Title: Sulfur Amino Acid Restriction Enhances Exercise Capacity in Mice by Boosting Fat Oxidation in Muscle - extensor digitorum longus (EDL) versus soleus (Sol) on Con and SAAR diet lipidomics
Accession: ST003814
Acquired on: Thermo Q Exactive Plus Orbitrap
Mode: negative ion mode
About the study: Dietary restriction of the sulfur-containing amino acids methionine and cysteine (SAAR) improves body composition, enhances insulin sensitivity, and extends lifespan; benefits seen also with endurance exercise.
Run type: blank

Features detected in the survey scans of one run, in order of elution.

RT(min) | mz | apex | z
17.54 | 313.175 | 3.5e4 | -
17.54 | 761.919 | 3.4e4 | -
17.54 | 327.145 | 3.3e4 | -
17.57 | 301.129 | 4.7e4 | -
17.57 | 819.650 | 4.0e4 | -
17.59 | 709.650 | 4.4e4 | -
17.59 | 794.543 | 3.9e4 | -
17.59 | 277.145 | 3.7e4 | -
17.61 | 563.577 | 4.3e4 | -
17.61 | 490.302 | 4.0e4 | -
17.61 | 662.970 | 4.0e4 | -
17.61 | 708.651 | 3.9e4 | -
17.61 | 441.263 | 3.7e4 | -
17.64 | 325.165 | 4.5e4 | -
17.66 | 831.817 | 4.9e4 | -
17.66 | 811.588 | 4.0e4 | -
17.66 | 307.158 | 2.9e4 | -
17.66 | 239.202 | 2.9e4 | -
17.68 | 814.601 | 5.0e4 | -
17.68 | 259.155 | 3.9e4 | -
17.68 | 306.704 | 3.3e4 | -
17.68 | 587.266 | 3.1e4 | -
17.71 | 860.449 | 5.6e4 | -
17.71 | 780.709 | 5.2e4 | -
17.71 | 834.330 | 4.5e4 | -
17.71 | 331.176 | 3.0e4 | -
17.73 | 784.703 | 5.0e4 | -
17.76 | 269.838 | 3.8e4 | -
17.78 | 257.103 | 5.2e4 | -
17.78 | 592.612 | 4.8e4 | -
17.78 | 730.648 | 4.7e4 | -
17.78 | 742.987 | 4.2e4 | -
17.78 | 761.933 | 3.8e4 | -
17.78 | 734.949 | 3.4e4 | -
17.80 | 283.192 | 4.9e4 | -
17.80 | 341.270 | 4.5e4 | -
17.80 | 341.966 | 4.5e4 | -
17.80 | 503.483 | 4.1e4 | -
17.80 | 810.278 | 3.7e4 | -
17.80 | 553.911 | 3.3e4 | -
17.83 | 283.418 | 5.5e4 | -
17.83 | 760.309 | 5.4e4 | -
17.83 | 884.454 | 5.0e4 | -
17.83 | 285.134 | 4.3e4 | -
17.83 | 204.904 | 4.3e4 | -
17.83 | 227.165 | 4.0e4 | -
17.83 | 950.768 | 3.8e4 | -
17.85 | 363.252 | 4.6e4 | -
17.85 | 461.239 | 3.9e4 | -
17.87 | 646.954 | 4.4e4 | -
17.87 | 310.177 | 3.4e4 | -
17.90 | 283.414 | 5.8e4 | -
17.90 | 381.231 | 4.8e4 | -
17.90 | 283.119 | 4.4e4 | -
17.90 | 239.202 | 4.0e4 | -
17.90 | 403.197 | 3.8e4 | -
17.90 | 758.647 | 3.4e4 | -
17.92 | 663.969 | 4.8e4 | -
17.92 | 227.129 | 3.9e4 | -
17.92 | 519.149 | 3.8e4 | -
17.92 | 507.514 | 3.3e4 | -
17.94 | 655.582 | 3.9e4 | -
17.94 | 301.129 | 3.7e4 | -
17.94 | 417.322 | 3.6e4 | -
17.94 | 727.568 | 3.3e4 | -
17.97 | 774.674 | 5.0e4 | -
17.97 | 744.272 | 3.8e4 | -
17.99 | 341.161 | 3.8e4 | -
17.99 | 223.134 | 3.7e4 | -
17.99 | 295.264 | 3.1e4 | -
18.01 | 832.559 | 4.7e4 | -
18.01 | 446.103 | 3.6e4 | -
18.01 | 834.603 | 3.5e4 | -
18.04 | 357.192 | 4.3e4 | -
18.04 | 444.106 | 4.2e4 | -
18.04 | 379.083 | 3.3e4 | -
18.04 | 819.791 | 3.0e4 | -
18.06 | 873.864 | 4.6e4 | -
18.06 | 767.690 | 4.3e4 | -
18.06 | 747.542 | 4.2e4 | -
18.06 | 273.098 | 3.9e4 | -
18.08 | 720.354 | 4.0e4 | -
18.08 | 255.124 | 3.7e4 | -
18.11 | 662.970 | 3.1e4 | -
18.13 | 799.565 | 4.4e4 | -
18.13 | 255.088 | 4.0e4 | -
18.13 | 680.639 | 3.6e4 | -
18.15 | 229.144 | 4.5e4 | -
18.18 | 686.270 | 5.1e4 | -
18.20 | 808.740 | 5.8e4 | -
18.20 | 863.485 | 5.7e4 | -
18.20 | 812.735 | 5.2e4 | -
18.20 | 302.928 | 3.9e4 | -
18.20 | 219.892 | 3.3e4 | -
18.22 | 760.278 | 5.1e4 | -
18.22 | 768.380 | 4.9e4 | -
18.22 | 461.239 | 3.2e4 | -
18.25 | 505.499 | 5.7e4 | -
18.25 | 754.582 | 4.6e4 | -
18.25 | 371.171 | 3.3e4 | -
18.27 | 503.229 | 4.5e4 | -
18.27 | 234.158 | 4.0e4 | -
18.27 | 834.603 | 3.5e4 | -
18.27 | 777.422 | 3.4e4 | -
18.29 | 675.990 | 3.4e4 | -
18.29 | 301.863 | 3.4e4 | -
18.32 | 805.611 | 3.9e4 | -
18.34 | 605.624 | 4.7e4 | -
18.34 | 750.699 | 4.6e4 | -
18.34 | 345.155 | 4.5e4 | -
18.34 | 811.587 | 4.4e4 | -
18.34 | 312.299 | 4.3e4 | -
18.34 | 453.395 | 4.2e4 | -
18.36 | 244.976 | 4.8e4 | -
18.36 | 912.486 | 4.6e4 | -
18.36 | 761.308 | 4.4e4 | -
18.36 | 283.116 | 4.3e4 | -
18.36 | 359.171 | 3.9e4 | -
18.36 | 283.155 | 3.2e4 | -
18.39 | 479.255 | 3.7e4 | -
18.39 | 728.533 | 3.6e4 | -
18.41 | 239.129 | 4.4e4 | -
18.43 | 826.750 | 5.7e4 | -
18.43 | 325.165 | 5.2e4 | -
18.43 | 255.124 | 4.1e4 | -
18.43 | 211.098 | 3.9e4 | -
18.43 | 992.815 | 3.5e4 | -
18.46 | 310.177 | 4.4e4 | -
18.46 | 270.216 | 4.1e4 | -
18.46 | 834.330 | 3.6e4 | -
18.46 | 665.966 | 3.3e4 | -
18.46 | 301.166 | 3.3e4 | -
18.48 | 759.960 | 5.3e4 | -
18.48 | 734.943 | 4.6e4 | -
18.48 | 804.293 | 4.4e4 | -
18.48 | 686.270 | 3.5e4 | -
18.48 | 239.202 | 3.4e4 | -
18.50 | 742.996 | 5.1e4 | -
18.50 | 860.447 | 4.7e4 | -
18.53 | 241.181 | 5.5e4 | -
18.53 | 301.129 | 3.9e4 | -
18.53 | 713.586 | 3.8e4 | -
18.53 | 341.270 | 3.7e4 | -
18.55 | 965.866 | 4.1e4 | -
18.55 | 327.145 | 4.1e4 | -
18.55 | 819.790 | 3.4e4 | -
18.58 | 744.282 | 5.6e4 | -
18.58 | 270.252 | 3.9e4 | -
18.60 | 686.569 | 4.9e4 | -
18.60 | 286.036 | 4.8e4 | -
18.62 | 915.911 | 4.7e4 | -
18.62 | 227.165 | 4.4e4 | -
18.62 | 223.134 | 4.1e4 | -
18.65 | 311.223 | 4.8e4 | -
18.65 | 213.113 | 4.6e4 | -
18.65 | 811.587 | 4.4e4 | -
18.65 | 341.161 | 4.3e4 | -
18.67 | 382.377 | 4.4e4 | -
18.67 | 680.637 | 4.0e4 | -
18.69 | 933.737 | 5.1e4 | -
18.69 | 239.202 | 4.5e4 | -
18.69 | 814.601 | 4.4e4 | -
18.72 | 200.805 | 5.1e4 | -
18.74 | 778.730 | 5.8e4 | -
18.74 | 871.624 | 5.6e4 | -
18.74 | 383.317 | 4.8e4 | -
18.74 | 433.140 | 4.5e4 | -
18.74 | 789.663 | 4.3e4 | -
18.74 | 234.158 | 4.0e4 | -
18.76 | 379.156 | 5.7e4 | -
18.76 | 653.611 | 4.6e4 | -
18.76 | 347.171 | 4.1e4 | -
18.79 | 978.799 | 4.4e4 | -
18.81 | 307.158 | 4.9e4 | -
18.81 | 343.176 | 3.9e4 | -
18.81 | 357.155 | 3.8e4 | -
18.83 | 403.197 | 4.7e4 | -
18.83 | 313.129 | 3.5e4 | -
18.86 | 646.954 | 5.3e4 | -
18.86 | 269.140 | 4.9e4 | -
18.86 | 219.175 | 4.0e4 | -
18.88 | 647.672 | 5.5e4 | -
18.88 | 763.271 | 4.7e4 | -
18.88 | 744.330 | 4.0e4 | -
18.90 | 817.582 | 4.7e4 | -
18.90 | 821.562 | 4.1e4 | -
18.93 | 832.559 | 5.5e4 | -
18.93 | 799.396 | 5.3e4 | -
18.93 | 453.395 | 5.3e4 | -
18.93 | 301.129 | 4.8e4 | -
18.93 | 834.603 | 4.4e4 | -
18.95 | 341.966 | 4.8e4 | -
18.95 | 301.863 | 4.6e4 | -
18.95 | 204.904 | 4.2e4 | -
18.95 | 327.145 | 3.5e4 | -
18.95 | 234.158 | 3.5e4 | -
18.97 | 381.231 | 5.4e4 | -
18.97 | 204.940 | 4.3e4 | -
19.00 | 742.970 | 5.4e4 | -
19.00 | 255.124 | 4.5e4 | -
19.00 | 295.155 | 4.0e4 | -
19.02 | 694.557 | 5.3e4 | -
19.02 | 734.951 | 4.7e4 | -
19.04 | 627.554 | 5.4e4 | -
19.04 | 355.112 | 5.4e4 | -
19.04 | 405.213 | 4.8e4 | -
19.04 | 217.108 | 4.1e4 | -
19.04 | 291.989 | 4.0e4 | -
19.07 | 839.791 | 5.8e4 | -
19.07 | 223.134 | 4.8e4 | -
19.07 | 969.887 | 4.7e4 | -
19.07 | 911.819 | 4.3e4 | -
19.09 | 834.330 | 5.5e4 | -
19.09 | 934.565 | 5.5e4 | -
19.09 | 761.931 | 4.7e4 | -
19.11 | 689.719 | 5.4e4 | -
19.11 | 325.311 | 4.9e4 | -
19.11 | 811.588 | 4.6e4 | -
19.11 | 312.299 | 4.5e4 | -
19.14 | 277.217 | 4.3e4 | -
19.14 | 445.244 | 4.1e4 | -
19.16 | 720.355 | 5.5e4 | -
19.16 | 789.664 | 5.4e4 | -
19.16 | 211.098 | 5.1e4 | -
19.16 | 200.805 | 4.8e4 | -
19.16 | 803.653 | 4.4e4 | -
19.16 | 295.264 | 3.9e4 | -
19.18 | 313.175 | 5.7e4 | -
19.18 | 686.569 | 5.6e4 | -
19.18 | 382.377 | 4.9e4 | -
19.18 | 439.379 | 4.7e4 | -
19.18 | 721.028 | 4.5e4 | -
19.21 | 357.156 | 4.6e4 | -
19.21 | 581.393 | 4.6e4 | -
19.21 | 234.158 | 4.5e4 | -
19.21 | 287.150 | 4.1e4 | -
19.23 | 892.519 | 5.3e4 | -
19.23 | 255.124 | 5.0e4 | -
19.23 | 736.215 | 4.9e4 | -
19.30 | 749.060 | 4.8e4 | -
19.32 | 766.613 | 5.3e4 | -
19.32 | 519.280 | 4.3e4 | -
19.32 | 277.217 | 4.1e4 | -
19.32 | 310.177 | 4.0e4 | -
19.35 | 479.483 | 5.1e4 | -
19.35 | 757.709 | 4.6e4 | -
19.37 | 998.862 | 5.8e4 | -
19.37 | 239.129 | 5.5e4 | -
19.37 | 225.113 | 4.3e4 | -
19.39 | 804.293 | 5.6e4 | -
19.39 | 204.940 | 5.4e4 | -
19.39 | 964.790 | 5.2e4 | -
19.39 | 239.202 | 5.2e4 | -
19.39 | 203.799 | 5.2e4 | -
19.39 | 734.941 | 4.9e4 | -
19.42 | 396.393 | 5.7e4 | -
19.42 | 736.226 | 5.2e4 | -
19.42 | 204.904 | 5.0e4 | -
19.42 | 435.928 | 4.2e4 | -
19.44 | 999.770 | 5.7e4 | -
19.44 | 911.817 | 5.0e4 | -
19.44 | 429.213 | 4.1e4 | -
19.44 | 936.880 | 3.7e4 | -
19.46 | 722.650 | 5.8e4 | -
19.46 | 461.239 | 5.5e4 | -
19.46 | 754.582 | 4.9e4 | -
19.46 | 704.595 | 4.6e4 | -
19.49 | 475.255 | 5.4e4 | -
19.49 | 371.171 | 5.1e4 | -
19.49 | 661.916 | 4.9e4 | -
19.51 | 752.697 | 4.6e4 | -
19.53 | 240.981 | 4.9e4 | -
19.53 | 697.590 | 4.8e4 | -
19.53 | 343.140 | 4.7e4 | -
19.53 | 357.156 | 4.7e4 | -
19.56 | 307.158 | 5.6e4 | -
19.56 | 799.562 | 4.7e4 | -
19.56 | 552.341 | 4.7e4 | -
19.56 | 832.559 | 4.6e4 | -
19.56 | 200.950 | 4.6e4 | -
19.56 | 344.678 | 3.9e4 | -
19.58 | 325.311 | 5.8e4 | -
19.58 | 223.134 | 5.8e4 | -
19.58 | 331.140 | 5.5e4 | -
19.63 | 341.206 | 5.2e4 | -
19.63 | 709.647 | 4.7e4 | -
19.63 | 444.106 | 4.5e4 | -
19.65 | 213.113 | 4.9e4 | -
19.67 | 341.270 | 5.2e4 | -
19.67 | 749.060 | 4.6e4 | -
19.67 | 301.202 | 4.3e4 | -
19.70 | 836.808 | 5.7e4 | -
19.70 | 736.221 | 5.3e4 | -
19.70 | 533.296 | 5.3e4 | -
19.70 | 271.192 | 4.7e4 | -
19.70 | 287.150 | 4.7e4 | -
19.70 | 653.611 | 4.5e4 | -
19.70 | 803.652 | 4.5e4 | -
19.70 | 213.077 | 4.3e4 | -
19.72 | 415.234 | 5.7e4 | -
19.74 | 758.650 | 5.8e4 | -
19.74 | 269.140 | 4.8e4 | -
19.74 | 253.827 | 4.2e4 | -
19.77 | 405.213 | 4.8e4 | -
19.77 | 371.171 | 4.4e4 | -
19.77 | 382.377 | 4.3e4 | -
19.82 | 243.087 | 5.2e4 | -
19.82 | 552.341 | 5.1e4 | -
19.82 | 761.932 | 4.8e4 | -
19.82 | 519.280 | 4.2e4 | -
19.84 | 814.601 | 4.9e4 | -
19.86 | 327.218 | 5.6e4 | -
19.86 | 297.135 | 5.4e4 | -
19.86 | 267.144 | 5.1e4 | -
19.88 | 936.880 | 5.2e4 | -
19.91 | 567.297 | 4.5e4 | -
19.93 | 734.941 | 4.9e4 | -
19.96 | 371.208 | 5.3e4 | -
19.96 | 763.277 | 4.8e4 | -
19.96 | 381.337 | 4.7e4 | -
19.96 | 489.272 | 4.3e4 | -
19.98 | 243.087 | 5.4e4 | -
19.98 | 475.256 | 5.1e4 | -
19.98 | 577.593 | 5.1e4 | -
19.98 | 492.145 | 5.0e4 | -
19.98 | 727.529 | 5.0e4 | -
19.98 | 261.813 | 4.2e4 | -
19.98 | 369.192 | 4.0e4 | -
20.00 | 211.134 | 5.6e4 | -
20.00 | 519.149 | 5.5e4 | -
20.00 | 417.322 | 5.1e4 | -
20.00 | 275.169 | 4.9e4 | -
20.00 | 308.701 | 4.8e4 | -
20.00 | 497.215 | 4.7e4 | -
20.00 | 285.171 | 4.7e4 | -
20.03 | 432.953 | 5.7e4 | -
20.03 | 240.981 | 5.4e4 | -
20.03 | 225.113 | 5.1e4 | -
20.03 | 387.166 | 5.0e4 | -
20.03 | 312.299 | 4.6e4 | -
20.03 | 438.177 | 4.6e4 | -
20.03 | 464.287 | 3.9e4 | -
20.03 | 355.286 | 3.7e4 | -
20.05 | 273.171 | 5.6e4 | -
20.05 | 295.155 | 5.4e4 | -
20.05 | 405.213 | 5.1e4 | -
20.05 | 201.077 | 5.1e4 | -
20.05 | 385.187 | 4.6e4 | -
20.05 | 992.922 | 4.4e4 | -
20.05 | 502.209 | 4.3e4 | -
20.05 | 219.175 | 4.3e4 | -
20.05 | 719.344 | 4.2e4 | -
20.05 | 788.830 | 4.0e4 | -
20.07 | 301.863 | 5.3e4 | -
20.07 | 747.645 | 5.1e4 | -
20.07 | 415.197 | 4.8e4 | -
20.07 | 339.145 | 4.8e4 | -
20.10 | 821.561 | 4.8e4 | -
20.12 | 938.549 | 4.2e4 | -
20.12 | 289.129 | 4.2e4 | -
20.14 | 383.317 | 5.8e4 | -
20.14 | 217.108 | 5.5e4 | -
20.14 | 769.350 | 5.4e4 | -
20.14 | 213.077 | 4.6e4 | -
20.14 | 455.202 | 4.5e4 | -
20.14 | 855.614 | 4.5e4 | -
20.17 | 203.799 | 5.2e4 | -
20.17 | 826.423 | 5.2e4 | -
20.17 | 911.819 | 5.2e4 | -
20.19 | 200.950 | 4.6e4 | -
20.19 | 269.103 | 4.6e4 | -
20.19 | 329.124 | 4.1e4 | -
20.19 | 317.124 | 4.1e4 | -
20.21 | 805.645 | 5.7e4 | -
20.21 | 271.082 | 4.5e4 | -
20.24 | 495.216 | 4.8e4 | -
20.26 | 445.208 | 5.5e4 | -
20.26 | 756.670 | 5.3e4 | -
20.26 | 396.393 | 5.0e4 | -
20.26 | 427.234 | 4.9e4 | -
20.26 | 459.260 | 4.8e4 | -
20.26 | 808.279 | 4.7e4 | -
20.28 | 443.261 | 5.1e4 | -
20.31 | 307.158 | 5.3e4 | -
20.31 | 519.280 | 4.8e4 | -
20.31 | 754.581 | 4.4e4 | -
20.31 | 373.150 | 4.4e4 | -
20.33 | 727.529 | 5.3e4 | -
20.33 | 308.701 | 5.3e4 | -
20.33 | 219.175 | 5.1e4 | -
20.33 | 325.311 | 5.0e4 | -
20.35 | 498.170 | 5.1e4 | -
20.35 | 399.202 | 4.5e4 | -
20.38 | 936.880 | 5.3e4 | -
20.38 | 271.192 | 4.8e4 | -
20.38 | 225.113 | 4.2e4 | -
20.40 | 734.570 | 5.8e4 | -
20.40 | 253.827 | 5.6e4 | -
20.40 | 277.217 | 4.4e4 | -
20.42 | 477.234 | 5.3e4 | -
